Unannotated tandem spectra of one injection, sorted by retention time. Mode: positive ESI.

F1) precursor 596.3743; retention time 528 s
very strong [>70%]: m/z 301.252 333.172
strong [30-70%]: m/z 113.058 335.166 435.205 373.181
medium [10-30%]: m/z 334.178 302.255 95.047 235.064 183.032 219.209 135.117 173.010

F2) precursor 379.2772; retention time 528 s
very strong [>70%]: m/z 113.058
strong [30-70%]: m/z 95.048
medium [10-30%]: m/z 135.116 105.068 121.100 95.084 145.100
weak [<10%]: m/z 91.053 93.068 107.084 131.084 133.100 107.048 119.084

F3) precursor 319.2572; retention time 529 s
very strong [>70%]: m/z 113.058
strong [30-70%]: m/z 95.048
medium [10-30%]: m/z 91.052 131.084
weak [<10%]: m/z 107.086 133.099 95.084 121.100 105.068 145.098 114.063 185.131 171.120 139.078

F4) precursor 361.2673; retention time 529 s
very strong [>70%]: m/z 95.048
strong [30-70%]: m/z 107.048
medium [10-30%]: m/z 91.053 105.069 107.083 95.083 121.100 121.064 131.085 157.100 133.100 119.085 117.070 185.130

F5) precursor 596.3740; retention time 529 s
very strong [>70%]: m/z 301.252 333.172
strong [30-70%]: m/z 113.059 373.182 435.201 335.167
medium [10-30%]: m/z 235.064 334.178 187.025 437.201 302.256 121.099 183.030 319.263

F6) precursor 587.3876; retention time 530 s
very strong [>70%]: m/z 209.120 375.221 218.124
strong [30-70%]: m/z 113.058
medium [10-30%]: m/z 357.213 398.258 399.224 219.016 376.222 417.232 398.757 197.118 333.211 558.023

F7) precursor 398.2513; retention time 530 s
very strong [>70%]: m/z 113.058
strong [30-70%]: m/z 375.220 357.208 98.974 333.209
medium [10-30%]: m/z 95.047 125.021 177.006 376.226 134.996 179.106 131.085 159.116 219.018

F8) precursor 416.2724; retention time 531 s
very strong [>70%]: m/z 136.038
strong [30-70%]: m/z 152.034 204.065
medium [10-30%]: m/z 250.107 180.028 154.049 218.077 236.091 232.097 246.114 109.100 222.076 260.128 264.118

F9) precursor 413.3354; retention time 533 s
very strong [>70%]: m/z 136.039 152.035
strong [30-70%]: m/z 154.050
medium [10-30%]: m/z 151.073 204.063 191.107 180.028 246.110 218.082 250.107 134.025 95.086 205.122 109.100

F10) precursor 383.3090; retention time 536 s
very strong [>70%]: m/z 121.101 95.085
strong [30-70%]: m/z 109.098 135.116 107.083 133.099 93.068 147.114 149.130
medium [10-30%]: m/z 119.084 91.052 175.146 161.131 323.297

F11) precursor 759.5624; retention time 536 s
very strong [>70%]: m/z 377.266 405.296
medium [10-30%]: m/z 378.269 406.300
weak [<10%]: m/z 402.270 401.267 379.272 184.071 407.301 405.232 403.266 345.274 299.114 378.218

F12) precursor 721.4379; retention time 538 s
very strong [>70%]: m/z 335.259 281.174
strong [30-70%]: m/z 541.388 207.138 147.118
medium [10-30%]: m/z 171.117 542.392 336.264 261.222 161.131 282.175 345.242 189.125 107.082

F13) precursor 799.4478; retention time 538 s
very strong [>70%]: m/z 491.262
strong [30-70%]: m/z 492.262 549.272
medium [10-30%]: m/z 339.215 184.077 441.255 321.215 357.223 109.097 395.247 233.032 523.261 223.091 550.279

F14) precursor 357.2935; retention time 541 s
very strong [>70%]: m/z 121.101 135.115 95.084
strong [30-70%]: m/z 109.099 93.069 107.083 149.132 247.243 339.286 265.250
medium [10-30%]: m/z 97.099 111.080 151.149 181.158

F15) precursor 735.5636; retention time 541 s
very strong [>70%]: m/z 379.280
strong [30-70%]: m/z 377.266
medium [10-30%]: m/z 380.285 378.273 184.072
weak [<10%]: m/z 397.224 405.301 353.163 381.283 208.999 364.210 265.253 339.223 359.163

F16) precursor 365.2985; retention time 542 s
very strong [>70%]: m/z 95.084
strong [30-70%]: m/z 121.100 109.100 135.116 133.100 107.083 105.068 93.067 119.084
medium [10-30%]: m/z 147.115 91.052 149.132 163.150 123.116

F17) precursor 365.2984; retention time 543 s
very strong [>70%]: m/z 95.084 121.100 107.084 93.068
strong [30-70%]: m/z 91.053 109.099 135.115 105.069 133.100 147.115 119.085
medium [10-30%]: m/z 161.132 81.068 149.131

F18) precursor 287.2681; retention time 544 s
very strong [>70%]: m/z 121.100 105.068 133.099 119.084
strong [30-70%]: m/z 107.085 91.053 135.115 147.117 175.147 109.099 93.067 95.082 161.131 149.134

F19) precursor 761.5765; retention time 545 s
very strong [>70%]: m/z 405.297
strong [30-70%]: m/z 379.281
medium [10-30%]: m/z 406.300 377.266
weak [<10%]: m/z 380.285 378.271 407.301 211.134 184.072 305.282 381.288 287.272

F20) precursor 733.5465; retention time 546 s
very strong [>70%]: m/z 377.266
strong [30-70%]: m/z 379.280
medium [10-30%]: m/z 378.268
weak [<10%]: m/z 380.284 319.261

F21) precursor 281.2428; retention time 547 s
very strong [>70%]: m/z 133.100 119.086 109.099
strong [30-70%]: m/z 105.067 95.084 121.101 93.068 147.116 107.084 91.052 97.099
medium [10-30%]: m/z 135.116 245.226 161.130

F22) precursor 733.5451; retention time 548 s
very strong [>70%]: m/z 377.266
medium [10-30%]: m/z 379.280 378.268
weak [<10%]: m/z 319.261 380.285 405.300 184.075 125.019 406.298

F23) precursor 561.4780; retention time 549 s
very strong [>70%]: m/z 245.226 263.237
strong [30-70%]: m/z 147.115 161.132 109.099 175.148 133.100 95.084 149.131 97.099 123.116 135.116 163.147 121.100

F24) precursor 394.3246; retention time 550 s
very strong [>70%]: m/z 132.101 86.095
medium [10-30%]: m/z 95.083 133.103 135.115 109.100 105.068 93.068 121.099 107.082 119.085
weak [<10%]: m/z 149.132 147.116 263.238

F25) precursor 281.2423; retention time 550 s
very strong [>70%]: m/z 109.100 119.084 107.084 95.084 105.068 133.100 147.116
strong [30-70%]: m/z 135.115 91.054 93.068 121.099 123.115 161.132 245.226

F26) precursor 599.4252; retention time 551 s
very strong [>70%]: m/z 337.204
medium [10-30%]: m/z 319.194 338.207
weak [<10%]: m/z 355.216 221.153 171.115 320.198 145.100 157.100 109.099 203.142 197.130 209.135 339.211

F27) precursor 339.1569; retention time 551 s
very strong [>70%]: m/z 189.004
strong [30-70%]: m/z 174.989 140.984 185.010 170.996 157.014 143.000 169.015
medium [10-30%]: m/z 176.986 131.000 155.001 142.982 201.003 186.996

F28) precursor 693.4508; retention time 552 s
very strong [>70%]: m/z 337.168
strong [30-70%]: m/z 339.162
medium [10-30%]: m/z 189.005 225.042 338.172 379.280 191.000 335.162 203.022 239.056 185.011 355.193
weak [<10%]: m/z 243.053 209.080

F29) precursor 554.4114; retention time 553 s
very strong [>70%]: m/z 339.220
medium [10-30%]: m/z 340.224 357.229 223.047 321.211 244.151 376.279 131.000 149.010
weak [<10%]: m/z 395.243 376.775 135.117 207.135 167.020

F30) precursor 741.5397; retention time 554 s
very strong [>70%]: m/z 413.219 265.252
strong [30-70%]: m/z 379.282 415.215 388.275 339.288 247.242 380.286
medium [10-30%]: m/z 381.288 414.222 245.031 259.045 135.115 355.193

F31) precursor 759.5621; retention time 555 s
very strong [>70%]: m/z 403.281
medium [10-30%]: m/z 404.284 379.281
weak [<10%]: m/z 380.285 405.288 400.274 400.775 388.271 184.074 210.127

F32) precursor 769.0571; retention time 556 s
very strong [>70%]: m/z 400.274
strong [30-70%]: m/z 403.279 210.126 400.777 766.563
medium [10-30%]: m/z 359.225 401.238 765.558 303.264 377.237 404.281 401.272 370.263 184.073

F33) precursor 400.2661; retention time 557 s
very strong [>70%]: m/z 359.225 377.237
strong [30-70%]: m/z 109.099 134.996 303.267
medium [10-30%]: m/z 95.082 360.231 98.972 93.066 378.234 343.260 145.099 335.223 121.099

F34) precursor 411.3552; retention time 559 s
very strong [>70%]: m/z 203.177 161.131 109.100 189.164 175.147
strong [30-70%]: m/z 121.100 133.100 107.083 191.180 135.116 119.085 177.164 147.117 149.131

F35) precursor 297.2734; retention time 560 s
very strong [>70%]: m/z 135.116 107.085 121.100
strong [30-70%]: m/z 95.084 93.069 109.099 149.132 97.063 91.053 247.243 111.079
medium [10-30%]: m/z 97.100 125.093 163.148

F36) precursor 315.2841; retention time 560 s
very strong [>70%]: m/z 121.100 135.115
strong [30-70%]: m/z 247.242 107.084 149.131 97.063 93.067 95.085 191.178 265.253 97.097 177.163
medium [10-30%]: m/z 109.101 111.081

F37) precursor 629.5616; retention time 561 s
very strong [>70%]: m/z 297.278 265.252 247.241
medium [10-30%]: m/z 298.282 266.255 248.246 149.132 135.116
weak [<10%]: m/z 163.148 121.100 191.179 177.163 109.100 181.157

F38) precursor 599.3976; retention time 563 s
very strong [>70%]: m/z 321.279
strong [30-70%]: m/z 437.220 303.268 375.198
medium [10-30%]: m/z 439.218 322.282 438.225 335.186 395.207 283.049 187.026 195.067 374.202 121.100

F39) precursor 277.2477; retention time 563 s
very strong [>70%]: m/z 95.048
medium [10-30%]: m/z 109.064 96.052
weak [<10%]: m/z 105.070 95.083 91.052 133.102 123.080 119.082 107.084 108.057 97.052 97.099 121.100

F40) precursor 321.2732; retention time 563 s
very strong [>70%]: m/z 95.083
strong [30-70%]: m/z 91.052 113.057 109.099 121.099 107.083 119.084 131.084 145.098 105.069 133.101 93.069 159.116 147.117

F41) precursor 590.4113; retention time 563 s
very strong [>70%]: m/z 377.236 210.127 359.227
strong [30-70%]: m/z 401.236 321.280 219.132 400.273
medium [10-30%]: m/z 419.245 360.228 378.239 400.775 219.018 189.122 335.222

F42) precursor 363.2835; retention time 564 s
very strong [>70%]: m/z 121.100 145.099
strong [30-70%]: m/z 159.115 285.259 173.131 131.084 135.116 105.069 133.101 95.083 119.084
medium [10-30%]: m/z 107.083 109.100 93.068

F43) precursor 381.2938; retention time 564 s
very strong [>70%]: m/z 121.100
strong [30-70%]: m/z 145.101 105.068 131.084 159.116 285.257 107.085 95.084 133.100 109.099 113.058 93.067 173.132 135.115

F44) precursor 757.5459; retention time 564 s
very strong [>70%]: m/z 403.282
medium [10-30%]: m/z 377.266 404.285
weak [<10%]: m/z 378.271 184.073 405.287 125.021

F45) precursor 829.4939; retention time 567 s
very strong [>70%]: m/z 519.294
strong [30-70%]: m/z 333.204 551.276
medium [10-30%]: m/z 403.279 184.070 552.277 520.305 334.206 451.238 135.114 566.546 437.215 438.219 519.229

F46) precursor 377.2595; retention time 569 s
very strong [>70%]: m/z 113.059
medium [10-30%]: m/z 295.262 125.019 95.046
weak [<10%]: m/z 295.160 98.975 116.988 109.097 93.071 334.219 203.012 169.013 317.247 369.229

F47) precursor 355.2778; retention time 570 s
very strong [>70%]: m/z 113.058
strong [30-70%]: m/z 95.048 277.253
medium [10-30%]: m/z 295.261
weak [<10%]: m/z 278.255 114.062 96.053 133.101 296.263 109.065 147.116 87.044 93.066 119.082

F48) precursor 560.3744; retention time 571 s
very strong [>70%]: m/z 277.252
medium [10-30%]: m/z 278.256 295.263 197.046 113.057 173.010 183.030 309.171 209.082
weak [<10%]: m/z 187.026 95.047 201.040 411.205 185.024

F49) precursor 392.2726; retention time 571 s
very strong [>70%]: m/z 136.038
strong [30-70%]: m/z 392.278
medium [10-30%]: m/z 374.269 108.043
weak [<10%]: m/z 154.049 110.059 137.043 239.238 138.050 348.288 375.274 234.109 206.081 164.032

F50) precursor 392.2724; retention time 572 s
very strong [>70%]: m/z 136.038
medium [10-30%]: m/z 108.043 374.269 154.048
weak [<10%]: m/z 110.057 137.041 138.053 348.287 220.097 375.271 164.034 109.099 239.236 248.131

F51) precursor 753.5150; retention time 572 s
very strong [>70%]: m/z 377.265
strong [30-70%]: m/z 399.251
medium [10-30%]: m/z 378.269 403.283 400.254
weak [<10%]: m/z 125.020 379.272 401.258

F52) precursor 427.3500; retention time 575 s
very strong [>70%]: m/z 201.163
strong [30-70%]: m/z 215.180 189.162 177.164 175.149 409.344 187.147
medium [10-30%]: m/z 147.115 203.180 135.117 173.131 229.196 145.101 109.100

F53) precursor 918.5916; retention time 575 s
very strong [>70%]: m/z 490.293
medium [10-30%]: m/z 491.303 337.253 508.303
weak [<10%]: m/z 357.281 319.247 338.249 526.324 864.574 492.304 846.556 882.573 236.090 882.611

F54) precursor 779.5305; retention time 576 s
very strong [>70%]: m/z 403.281
strong [30-70%]: m/z 399.252
medium [10-30%]: m/z 404.288 184.073 400.253 405.292
weak [<10%]: m/z 401.256 209.076 253.133 392.278 614.487 403.207 400.208 395.167

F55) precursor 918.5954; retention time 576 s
very strong [>70%]: m/z 490.295
strong [30-70%]: m/z 491.300
medium [10-30%]: m/z 337.251 508.306
weak [<10%]: m/z 492.301 338.256 526.314 319.245 227.144 357.277 236.092 900.603 864.579 846.576

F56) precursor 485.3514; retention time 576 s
very strong [>70%]: m/z 483.343 201.159
strong [30-70%]: m/z 107.085 465.330 410.345 209.082 409.345 262.223 175.156 198.083 227.095

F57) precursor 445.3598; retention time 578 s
very strong [>70%]: m/z 165.090
strong [30-70%]: m/z 149.095 205.122
medium [10-30%]: m/z 191.105 177.090 203.106 166.094 231.140 219.138
weak [<10%]: m/z 150.099 151.074 175.110 217.127 137.096

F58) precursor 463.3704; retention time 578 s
very strong [>70%]: m/z 165.090
medium [10-30%]: m/z 205.122 191.106 177.090 427.358 203.106 149.095 231.138 219.138 166.094
weak [<10%]: m/z 163.111 189.090 206.124 175.111

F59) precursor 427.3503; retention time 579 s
very strong [>70%]: m/z 165.090
medium [10-30%]: m/z 177.090 205.122 203.106 191.106 149.096
weak [<10%]: m/z 166.094 163.112 137.096 189.126 219.138 203.141 119.085 231.137

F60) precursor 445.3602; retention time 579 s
very strong [>70%]: m/z 165.090
strong [30-70%]: m/z 205.121
medium [10-30%]: m/z 191.106 177.090 203.107 149.096 163.112
weak [<10%]: m/z 166.095 175.111 231.139 189.093 219.135 217.122 206.123

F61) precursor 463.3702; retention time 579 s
very strong [>70%]: m/z 165.090
medium [10-30%]: m/z 205.121 191.105 177.090 149.096 166.093 203.105 427.357 163.111
weak [<10%]: m/z 219.136 231.138 175.109 189.092 189.127

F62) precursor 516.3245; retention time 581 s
very strong [>70%]: m/z 178.049
strong [30-70%]: m/z 160.038 238.071 134.060
medium [10-30%]: m/z 196.059
weak [<10%]: m/z 179.053 239.072 132.044 144.053 161.041 133.047 135.060 197.061 374.269

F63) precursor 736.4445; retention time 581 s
very strong [>70%]: m/z 308.091 179.047
strong [30-70%]: m/z 165.091
medium [10-30%]: m/z 233.059 162.021 309.095 180.053
weak [<10%]: m/z 310.089 291.066 381.296 290.082 377.270 166.099 245.061

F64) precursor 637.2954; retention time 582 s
very strong [>70%]: m/z 581.242
strong [30-70%]: m/z 337.024 525.180 393.087
medium [10-30%]: m/z 637.303 552.270 582.248 147.116
weak [<10%]: m/z 526.183 553.270 177.055 469.124 394.094 583.247

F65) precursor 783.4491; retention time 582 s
very strong [>70%]: m/z 184.072 403.280 355.262
strong [30-70%]: m/z 491.264
medium [10-30%]: m/z 519.294 507.255 404.287 356.266 315.195 533.276 357.280 301.210
weak [<10%]: m/z 492.274 313.274

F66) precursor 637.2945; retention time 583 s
very strong [>70%]: m/z 581.242
strong [30-70%]: m/z 393.086 337.023 525.180 582.247
medium [10-30%]: m/z 526.184 469.121 147.115
weak [<10%]: m/z 239.047 552.273 394.088 583.252 338.029 295.111

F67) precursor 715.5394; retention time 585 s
very strong [>70%]: m/z 335.255
strong [30-70%]: m/z 403.281
medium [10-30%]: m/z 336.259
weak [<10%]: m/z 404.286 339.284 177.052 601.514 335.192 337.262 207.096 401.281 377.292 249.157 337.157

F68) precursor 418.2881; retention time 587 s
very strong [>70%]: m/z 136.038
strong [30-70%]: m/z 152.033
medium [10-30%]: m/z 154.049 108.043 180.027 400.286 218.080 232.096 204.066
weak [<10%]: m/z 250.112 222.076 236.092 274.144 246.109

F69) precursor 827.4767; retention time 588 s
very strong [>70%]: m/z 403.283
strong [30-70%]: m/z 445.288 404.280 519.290 385.274 446.297
medium [10-30%]: m/z 278.244 566.550 125.018 520.294 377.235 145.104 337.276 184.071

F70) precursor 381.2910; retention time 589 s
very strong [>70%]: m/z 113.059
strong [30-70%]: m/z 95.048 381.293
medium [10-30%]: m/z 135.117 145.101
weak [<10%]: m/z 96.050 107.050 303.272 321.279 81.033 119.083 114.059 161.136 131.083

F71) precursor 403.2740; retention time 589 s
very strong [>70%]: m/z 113.059
strong [30-70%]: m/z 125.020 120.078
medium [10-30%]: m/z 166.084 149.974 321.276 133.097 148.964 374.970 118.971 145.090 117.961 247.934 351.954

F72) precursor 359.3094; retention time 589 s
very strong [>70%]: m/z 95.084 109.100
medium [10-30%]: m/z 123.115 81.068 111.116
weak [<10%]: m/z 281.284 110.104 137.134 91.054 96.087 263.270 97.098 107.088 79.053

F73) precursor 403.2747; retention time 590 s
very strong [>70%]: m/z 113.057
strong [30-70%]: m/z 125.019 115.963 119.082
medium [10-30%]: m/z 351.960 133.973 137.062 121.102 331.980 193.033 145.100 149.130 343.265

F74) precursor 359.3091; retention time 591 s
very strong [>70%]: m/z 95.084
strong [30-70%]: m/z 109.100
medium [10-30%]: m/z 123.116 81.068
weak [<10%]: m/z 97.099 96.087 281.285 79.052 137.130 124.119 91.055 110.102 111.117 82.073

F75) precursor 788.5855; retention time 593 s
very strong [>70%]: m/z 403.282 404.286
strong [30-70%]: m/z 184.072 405.288 250.178
medium [10-30%]: m/z 266.169
weak [<10%]: m/z 251.182 185.076 406.286 404.233 125.017 236.161 221.173 206.155

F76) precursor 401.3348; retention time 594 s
very strong [>70%]: m/z 137.059
strong [30-70%]: m/z 177.090
medium [10-30%]: m/z 163.074
weak [<10%]: m/z 191.106 138.062 109.063 151.075 178.093 149.096 121.063 159.081 192.113 135.081

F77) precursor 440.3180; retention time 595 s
very strong [>70%]: m/z 158.034
strong [30-70%]: m/z 305.280
medium [10-30%]: m/z 199.075
weak [<10%]: m/z 160.049 159.038 176.044 306.288 176.983 119.086 438.204 437.200 351.184 304.273 303.272

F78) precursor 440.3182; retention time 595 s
very strong [>70%]: m/z 158.033
strong [30-70%]: m/z 305.282
medium [10-30%]: m/z 199.073 160.047 159.036
weak [<10%]: m/z 306.282 176.046 179.003 176.988 191.004 438.196 136.987 173.136 437.194

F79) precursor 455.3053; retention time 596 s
very strong [>70%]: m/z 173.020
weak [<10%]: m/z 174.027 165.089 85.027 305.283 191.028 187.040 437.302 174.994 175.030 344.150 181.085 123.123 243.151

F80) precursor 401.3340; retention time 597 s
very strong [>70%]: m/z 137.058
strong [30-70%]: m/z 177.092
medium [10-30%]: m/z 163.075 191.107 138.062
weak [<10%]: m/z 109.065 151.072 178.096 121.065 149.098 109.100 131.083 175.080 192.990

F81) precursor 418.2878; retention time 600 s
very strong [>70%]: m/z 136.038
strong [30-70%]: m/z 152.033
medium [10-30%]: m/z 154.049 108.043 218.081 232.096 180.028 400.283
weak [<10%]: m/z 236.092 204.064 246.111 250.108 137.042 110.058

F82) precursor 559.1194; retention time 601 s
very strong [>70%]: m/z 223.069 356.070 358.064 123.082 557.383
strong [30-70%]: m/z 225.047 227.034 337.242 357.074 289.001 287.005 283.120 309.209 301.057

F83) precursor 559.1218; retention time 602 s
very strong [>70%]: m/z 559.129
weak [<10%]: m/z 225.049 357.068 227.040 299.058 301.062 223.065 302.054 285.019 286.009 358.075 356.070 557.370 355.064

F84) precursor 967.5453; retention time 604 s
very strong [>70%]: m/z 711.315 659.362 827.485 660.357
strong [30-70%]: m/z 828.481 397.044 181.095 712.319 185.092 86.098

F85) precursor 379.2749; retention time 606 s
very strong [>70%]: m/z 179.140
strong [30-70%]: m/z 180.149
medium [10-30%]: m/z 297.278 109.061 279.270 137.094 119.086 98.972 377.305 179.037 335.229
weak [<10%]: m/z 125.016 354.239

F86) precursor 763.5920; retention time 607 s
very strong [>70%]: m/z 379.281
strong [30-70%]: m/z 407.312
medium [10-30%]: m/z 380.285 408.318
weak [<10%]: m/z 184.073 250.176 381.287 409.316 236.160 403.278 266.169 185.076 125.019 206.152

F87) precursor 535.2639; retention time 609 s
very strong [>70%]: m/z 535.271
medium [10-30%]: m/z 507.279
weak [<10%]: m/z 435.256 447.214 508.279 533.430 506.236 285.005 520.248 434.248 508.244 476.312 282.290 95.082

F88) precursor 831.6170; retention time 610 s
very strong [>70%]: m/z 447.308
medium [10-30%]: m/z 448.311 407.311
weak [<10%]: m/z 443.276 444.281 408.319 449.316 571.473 829.500 387.288 315.232 572.474 828.503 403.282

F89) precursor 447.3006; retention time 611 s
very strong [>70%]: m/z 149.096
strong [30-70%]: m/z 387.285
medium [10-30%]: m/z 95.084 107.083 109.102 150.095 177.088
weak [<10%]: m/z 191.180 93.067 388.287 136.039 161.132 165.088 121.100

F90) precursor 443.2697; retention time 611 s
very strong [>70%]: m/z 121.096 383.252
strong [30-70%]: m/z 440.326 95.083 441.322 165.093 154.050 135.116 109.100 119.084 91.055 136.038 340.221
medium [10-30%]: m/z 122.102

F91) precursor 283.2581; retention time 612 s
very strong [>70%]: m/z 107.084 135.116
strong [30-70%]: m/z 121.099 95.083 93.069 149.132 163.148 97.062
medium [10-30%]: m/z 111.080 109.099 177.164 97.101 91.055 191.180

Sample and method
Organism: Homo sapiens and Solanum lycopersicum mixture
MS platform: maXis
Sample: material: mixture of human serum (NIST SRM 1950), human fecal extracts and tomato seedling extract; serum percent: 0; extract: 70/30 methanol/water, SPE Oasis HLB
Title: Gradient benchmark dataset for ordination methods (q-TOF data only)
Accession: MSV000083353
